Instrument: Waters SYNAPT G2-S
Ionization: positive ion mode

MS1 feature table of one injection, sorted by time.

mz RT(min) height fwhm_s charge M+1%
399.211 7.21 6.4e2 36 - -
357.203 7.29 8.0e2 56 - -
289.138 7.29 5.6e2 50 - -
287.165 7.29 3.3e2 28 - -
349.235 7.35 9.0e2 48 - -
308.208 7.35 6.1e2 28 - -
401.230 7.35 5.4e2 25 - -
323.220 7.35 2.9e2 28 - -
279.192 7.35 2.8e2 59 - -
361.235 7.43 1.6e3 16 - -
315.195 7.43 5.4e2 35 - -
215.180 7.43 5.4e2 43 - -
243.210 7.43 4.3e2 40 - -
285.146 7.49 7.8e2 25 - -
355.188 7.49 6.4e2 40 - -
143.959 7.49 5.5e2 132 - -
101.964 7.49 3.3e2 104 - -
435.272 7.57 1.4e3 25 - -
251.201 7.57 1.1e3 23 - -
372.242 7.57 8.9e2 16 - -
181.072 7.57 6.1e2 116 - -
321.240 7.57 3.7e2 41 - -
295.188 7.57 3.5e2 20 - -
182.962 7.57 3.3e2 40 - -
215.143 7.57 3.0e2 20 - -
323.257 7.57 2.2e2 28 - -
289.179 7.63 1.2e3 43 - -
303.194 7.63 7.0e2 43 - -
179.065 7.63 6.5e2 45 - -
279.196 7.63 2.9e2 48 - -
335.219 7.68 9.7e2 20 - -
389.230 7.68 7.2e2 16 - -
171.119 7.68 3.0e2 36 - -
119.957 7.68 2.8e2 59 - -
151.112 7.68 2.8e2 40 - -
269.174 7.68 1.9e2 28 - -
447.235 7.76 1.2e3 16 - -
287.161 7.76 1.0e3 41 - -
191.179 7.76 2.7e2 76 - -
343.222 7.76 2.3e2 23 - -
351.255 7.82 7.8e2 44 - -
102.955 7.82 5.8e2 96 - -
195.088 7.82 4.8e2 116 - -
289.126 7.82 3.1e2 49 - -
229.159 7.82 2.0e2 23 - -
391.252 7.82 1.9e2 20 - -
337.237 7.90 1.5e3 28 - -
142.990 7.90 3.6e2 25 - -
215.889 7.90 3.5e2 84 - -
251.163 7.96 1.6e3 31 - -
282.279 7.96 1.0e3 12 - -
140.994 7.96 6.9e2 64 - -
619.309 7.96 6.6e2 16 - -
347.258 7.96 5.7e2 20 - -
143.981 7.96 4.9e2 51 - -
258.280 8.03 1.3e3 12 - -
145.101 8.03 1.2e3 15 - -
173.133 8.03 9.0e2 15 - -
293.209 8.03 8.6e2 36 - -
304.300 8.03 7.9e2 12 - -
414.271 8.03 7.2e2 48 - -
280.097 8.03 4.3e2 100 - -
307.226 8.03 3.7e2 64 - -
297.184 8.03 2.7e2 28 - -
237.147 8.09 9.1e2 12 - -
153.066 8.09 2.5e2 33 - -
167.057 8.09 2.0e2 24 - -
114.091 8.09 1.9e2 40 - -
259.166 8.15 1.0e3 15 - -
351.215 8.15 6.6e2 28 - -
186.185 8.15 6.4e2 15 - -
291.193 8.15 3.4e2 61 - -
449.199 8.15 2.9e2 35 - -
182.962 8.15 2.8e2 36 - -
351.249 8.15 2.5e2 23 - -
117.960 8.23 1.0e3 157 - -
277.218 8.23 4.2e2 43 - -
185.114 8.23 3.1e2 69 - -
299.182 8.23 2.1e2 24 - -
116.972 8.29 3.9e2 64 - -
230.143 8.29 3.2e2 33 - -
116.962 8.29 2.7e2 36 - -
137.966 8.29 2.4e2 51 - -
377.262 8.29 1.7e2 36 - -
301.141 8.36 1.2e3 13 - -
249.183 8.36 1.1e3 21 - -
271.188 8.36 1.1e3 24 - -
325.198 8.36 6.4e2 16 - -
193.131 8.36 2.9e2 56 - -
100.510 8.42 6.4e2 132 - -
393.222 8.42 5.5e2 31 - -
167.986 8.42 3.1e2 72 - -
385.179 8.50 1.2e3 28 - -
203.179 8.50 1.1e3 20 - -
303.104 8.50 1.9e2 51 - -
263.198 8.56 1.4e3 20 - -
135.045 8.56 2.0e2 15 - -
441.224 8.61 4.7e2 43 - -
148.087 8.61 2.2e2 68 - -
105.033 8.69 9.9e2 12 - -
383.306 8.69 4.3e2 31 - -
473.307 8.75 1.3e3 25 - -
279.193 8.75 8.3e2 32 - -
329.208 8.75 6.7e2 56 - -
241.179 8.75 2.4e2 28 - -
277.214 8.83 1.6e3 20 - -
165.991 8.83 7.0e2 81 - -
126.960 8.83 6.9e2 101 - -
669.388 8.83 5.3e2 52 - -
581.329 8.89 9.9e2 28 2 62
701.395 8.89 3.9e2 36 - -
174.090 8.89 3.6e2 85 - -
133.086 8.89 2.8e2 36 - -
508.383 8.97 6.7e2 28 - -
349.236 8.97 5.6e2 25 - -
166.098 8.97 2.7e2 48 - -
132.056 9.03 5.0e2 88 - -
375.212 9.03 4.1e2 48 - -
701.408 9.09 1.4e3 20 1 31
291.230 9.09 9.9e2 25 - -
321.239 9.09 8.6e2 40 - -
343.222 9.09 7.8e2 17 - -
663.448 9.09 3.8e2 20 - -
289.158 9.09 3.7e2 45 - -
313.213 9.22 1.2e3 25 - -
415.188 9.22 7.6e2 17 - -
367.244 9.22 6.2e2 40 - -
230.141 9.22 4.2e2 41 - -
149.083 9.22 3.3e2 20 - -
305.245 9.30 1.5e3 17 - -
307.225 9.30 7.7e2 24 - -
622.470 9.30 5.0e2 28 - -
473.343 9.36 1.7e3 28 - -
623.377 9.36 1.3e3 17 1 37
649.448 9.36 1.0e3 17 - -
751.518 9.36 7.6e2 24 - -
795.545 9.36 6.0e2 20 - -
413.289 9.36 5.6e2 37 - -
134.071 9.36 4.4e2 266 - -
307.188 9.36 3.1e2 105 - -
686.203 9.36 3.1e2 45 - -
489.320 9.36 2.3e2 25 - -
707.491 9.44 9.4e2 25 1 35
570.457 9.44 8.8e2 20 - -
220.113 9.44 6.5e2 50 - -
705.123 9.44 6.2e2 41 1 55
664.474 9.44 5.9e2 25 - -
284.818 9.44 5.8e2 37 - -
441.295 9.44 5.7e2 37 - -
535.321 9.44 4.9e2 28 - -
684.200 9.44 4.6e2 68 - -
442.301 9.44 4.1e2 37 - -
377.322 9.44 3.7e2 28 - -
377.267 9.44 3.7e2 15 - -
677.489 9.44 3.6e2 48 - -
591.391 9.44 3.1e2 37 - -
355.246 9.50 1.1e3 24 - -
114.066 9.50 1.1e3 97 - -
415.280 9.50 1.1e3 25 - -
319.261 9.50 6.7e2 24 - -
445.337 9.50 6.0e2 20 - -
467.294 9.50 5.3e2 24 - -
325.233 9.50 4.2e2 28 - -
305.156 9.50 4.0e2 101 - -
362.762 9.50 3.8e2 73 - -
346.788 9.50 3.4e2 35 - -
445.274 9.50 2.8e2 28 - -
141.067 9.50 2.5e2 41 - -
427.245 9.56 1.3e3 24 - -
343.131 9.56 1.1e3 37 - -
373.233 9.56 8.6e2 15 - -
595.344 9.56 7.9e2 15 - -
284.813 9.56 4.9e2 44 - -
289.154 9.56 4.8e2 60 - -
664.518 9.56 4.5e2 15 - -
114.092 9.56 4.4e2 141 - -
691.501 9.56 4.3e2 28 - -
242.847 9.56 4.1e2 73 - -
285.134 9.56 3.7e2 28 - -
665.518 9.56 3.7e2 20 - -
262.115 9.56 3.4e2 52 - -
153.066 9.56 3.2e2 77 - -
229.107 9.56 3.2e2 37 - -
353.098 9.56 2.4e2 40 - -
310.835 9.56 2.2e2 25 - -
371.256 9.64 1.7e3 25 - -
327.100 9.64 1.6e3 25 - -
339.251 9.64 1.5e3 13 - -
171.100 9.64 1.3e3 253 - -
383.276 9.64 1.2e3 25 - -
679.440 9.64 9.7e2 20 - -
443.217 9.64 7.5e2 28 - -
329.229 9.64 4.5e2 133 - -
621.271 9.64 3.3e2 45 - -
598.839 9.64 3.2e2 32 - -
425.288 9.70 1.2e3 17 - -
224.030 9.70 8.7e2 117 - -
320.864 9.70 6.4e2 93 - -
343.073 9.70 6.1e2 21 - -
379.113 9.70 5.6e2 25 - -
368.779 9.70 4.4e2 28 - -
104.071 9.70 3.7e2 121 - -
577.246 9.70 3.1e2 85 - -
282.280 9.78 1.1e3 17 - -
793.564 9.78 1.1e3 20 - -
471.327 9.78 9.3e2 25 - -
609.360 9.78 7.7e2 21 - -
705.131 9.78 5.1e2 68 - -
145.106 9.78 4.6e2 32 - -
245.137 9.78 4.2e2 25 - -
152.022 9.78 4.2e2 173 - -
335.255 9.78 3.9e2 37 - -
455.274 9.78 3.8e2 28 - -
195.122 9.78 3.8e2 45 - -
163.124 9.78 3.3e2 28 - -
399.248 9.78 2.9e2 17 - -
250.179 9.83 1.6e3 28 - -
261.110 9.83 1.5e3 185 - -
362.303 9.83 1.2e3 17 - -
207.110 9.83 8.7e2 177 - -
353.266 9.83 8.0e2 20 - -
481.313 9.83 7.9e2 25 - -
258.821 9.83 5.5e2 45 - -
441.318 9.83 4.8e2 40 - -
610.180 9.83 4.1e2 60 - -
339.157 9.83 3.3e2 37 - -
676.769 9.83 2.9e2 52 - -
451.302 9.83 2.5e2 23 - -
199.181 9.91 1.2e3 161 - -
213.146 9.91 9.5e2 268 - -
427.300 9.91 6.1e2 37 - -
677.471 9.91 5.7e2 52 - -
193.132 9.91 5.2e2 180 - -
472.811 9.91 4.7e2 65 - -
287.146 9.91 4.1e2 73 - -
201.863 9.91 3.3e2 57 - -
282.222 9.97 1.0e3 166 - -
304.300 9.97 5.7e2 157 - -
136.022 9.97 5.7e2 124 - -
420.886 9.97 5.3e2 61 - -
182.058 9.97 5.2e2 78 - -
144.081 9.97 4.3e2 101 - -
284.823 9.97 4.0e2 76 - -
343.171 9.97 3.4e2 60 - -
189.053 9.97 3.1e2 25 - -
401.214 9.97 2.9e2 20 - -
182.191 9.97 2.6e2 40 - -
258.141 9.97 2.3e2 43 - -
381.260 9.97 2.3e2 20 - -
216.837 10.03 9.0e2 93 - -
236.168 10.03 8.2e2 92 - -
336.837 10.03 7.0e2 101 - -
637.394 10.03 6.6e2 28 - -
333.152 10.03 6.4e2 33 - -
285.130 10.03 4.8e2 96 - -
352.809 10.03 4.7e2 45 - -
388.849 10.03 3.6e2 28 - -
623.371 10.03 3.6e2 20 - -
313.162 10.03 3.1e2 65 - -
308.207 10.03 2.4e2 23 - -
488.869 10.03 2.3e2 28 - -
268.850 10.11 9.4e2 117 - -
331.209 10.11 8.1e2 212 - -
258.278 10.11 6.8e2 113 - -
449.198 10.11 4.8e2 197 - -
135.092 10.11 4.5e2 208 - -
745.589 10.11 3.9e2 56 1 76
352.811 10.11 3.6e2 80 - -
262.180 10.11 3.4e2 108 - -
524.825 10.11 3.1e2 33 - -
169.134 10.11 2.7e2 40 - -
357.148 10.11 2.7e2 25 - -
466.316 10.17 1.6e3 12 - -
361.146 10.17 1.3e3 208 - -
174.128 10.17 1.2e3 245 - -
301.163 10.17 7.8e2 23 - -
255.121 10.17 6.4e2 205 - -
761.567 10.17 6.3e2 60 1 57
465.316 10.17 4.7e2 36 - -
489.192 10.17 4.6e2 93 - -
360.362 10.17 4.2e2 184 - -
249.184 10.17 3.9e2 40 - -
352.804 10.17 3.6e2 32 - -
333.335 10.17 3.5e2 149 - -
124.076 10.17 2.6e2 40 - -
261.131 10.25 1.2e3 237 - -
166.084 10.25 1.1e3 105 - -
421.234 10.25 7.4e2 56 - -
540.798 10.25 5.0e2 113 - -
139.087 10.25 4.8e2 220 - -
368.868 10.25 4.1e2 25 - -
404.824 10.25 4.0e2 96 - -
456.838 10.25 3.8e2 73 - -
274.098 10.25 2.9e2 92 - -
133.076 10.25 2.9e2 68 - -
171.063 10.25 2.3e2 36 - -
801.694 10.25 2.3e2 48 - -
338.342 10.25 2.3e2 33 - -
262.114 10.25 2.1e2 28 - -
401.208 10.31 1.3e3 16 - -
135.003 10.31 6.7e2 225 - -
310.915 10.31 5.3e2 36 - -
136.048 10.31 4.2e2 98 - -
445.168 10.31 3.6e2 68 - -
195.125 10.31 3.3e2 53 - -
270.975 10.31 3.1e2 51 - -
152.062 10.31 2.1e2 36 - -
177.104 10.31 2.1e2 25 - -
252.876 10.38 9.4e2 105 - -
397.292 10.38 8.8e2 28 - -
289.125 10.38 7.3e2 45 - -
220.111 10.38 6.9e2 124 - -
151.087 10.38 4.5e2 237 - -
631.112 10.38 4.4e2 61 - -
137.071 10.38 3.9e2 53 - -
493.346 10.38 3.3e2 41 - -
227.955 10.38 2.7e2 48 - -
592.807 10.38 2.5e2 41 - -
771.609 10.38 2.2e2 40 - -
382.316 10.44 5.4e2 77 - -
318.123 10.44 5.3e2 133 - -
787.583 10.44 5.2e2 64 - -
128.954 10.44 4.3e2 124 - -
692.832 10.44 2.8e2 36 - -
221.116 10.44 2.5e2 20 - -
291.156 10.44 2.4e2 52 - -
171.149 10.50 1.7e3 265 - -
187.127 10.50 1.3e3 257 - -
110.071 10.50 8.7e2 237 - -
187.094 10.50 6.5e2 96 - -
216.129 10.50 5.8e2 105 - -
303.107 10.50 4.5e2 20 - -
388.851 10.50 4.3e2 44 - -
343.173 10.50 3.7e2 135 - -
255.059 10.50 3.1e2 89 - -
167.118 10.50 3.0e2 53 - -
329.156 10.50 2.8e2 48 - -
524.363 10.58 1.7e3 20 - -
174.082 10.58 7.9e2 104 - -
593.347 10.58 6.2e2 12 - -
366.139 10.58 6.0e2 185 - -
410.848 10.58 4.0e2 25 - -
611.184 10.58 3.8e2 68 - -
682.796 10.58 3.7e2 73 - -
244.924 10.58 3.6e2 43 - -
624.849 10.58 3.0e2 61 - -
178.133 10.58 2.9e2 56 - -
443.185 10.58 2.9e2 28 - -
692.745 10.58 2.6e2 36 - -
245.100 10.64 1.1e3 250 - -
421.230 10.64 5.8e2 35 - -
376.217 10.64 4.6e2 93 - -
761.576 10.64 3.8e2 53 - -
286.951 10.64 3.6e2 68 - -
218.920 10.64 3.4e2 152 - -
705.516 10.64 3.3e2 65 - -
313.214 10.64 2.6e2 36 - -
156.081 10.64 2.5e2 49 - -
789.593 10.64 2.3e2 25 - -
381.110 10.72 8.7e2 65 - -
144.082 10.72 6.9e2 48 - -
285.204 10.72 6.8e2 230 - -
229.104 10.72 4.8e2 161 - -
702.866 10.72 4.6e2 64 - -
452.832 10.72 4.4e2 71 - -
273.131 10.72 3.5e2 33 - -
293.171 10.72 3.1e2 92 - -
178.159 10.72 2.8e2 25 - -
663.462 10.72 2.7e2 28 - -
240.004 10.72 2.6e2 40 - -
175.098 10.72 2.3e2 28 - -
125.108 10.77 1.4e3 228 - -
565.385 10.77 1.3e3 13 - -
271.188 10.77 1.0e3 149 - -
495.303 10.77 1.0e3 16 - -
588.805 10.77 3.2e2 68 - -
360.243 10.85 1.3e3 105 - -
327.251 10.85 3.5e2 28 - -
271.116 10.85 3.2e2 56 - -
269.136 10.85 3.2e2 32 - -
331.216 10.85 3.1e2 32 - -
249.146 10.85 2.6e2 64 - -
317.138 10.85 2.4e2 60 - -
556.769 10.85 2.1e2 36 - -
243.120 10.91 1.1e3 250 - -
226.159 10.91 5.6e2 182 - -
274.170 10.91 4.7e2 148 - -
153.103 10.91 3.9e2 208 - -
302.078 10.91 3.8e2 80 - -
151.099 10.91 3.2e2 56 - -
520.820 10.91 3.1e2 48 - -
174.102 10.91 2.7e2 41 - -
389.250 10.91 2.5e2 36 - -
332.331 10.97 1.1e3 241 - -
230.144 10.97 8.9e2 136 - -
301.162 10.97 8.8e2 163 - -
786.821 10.97 5.6e2 160 - -
179.119 10.97 3.5e2 163 - -
166.109 10.97 3.2e2 61 - -
354.893 10.97 3.1e2 53 - -
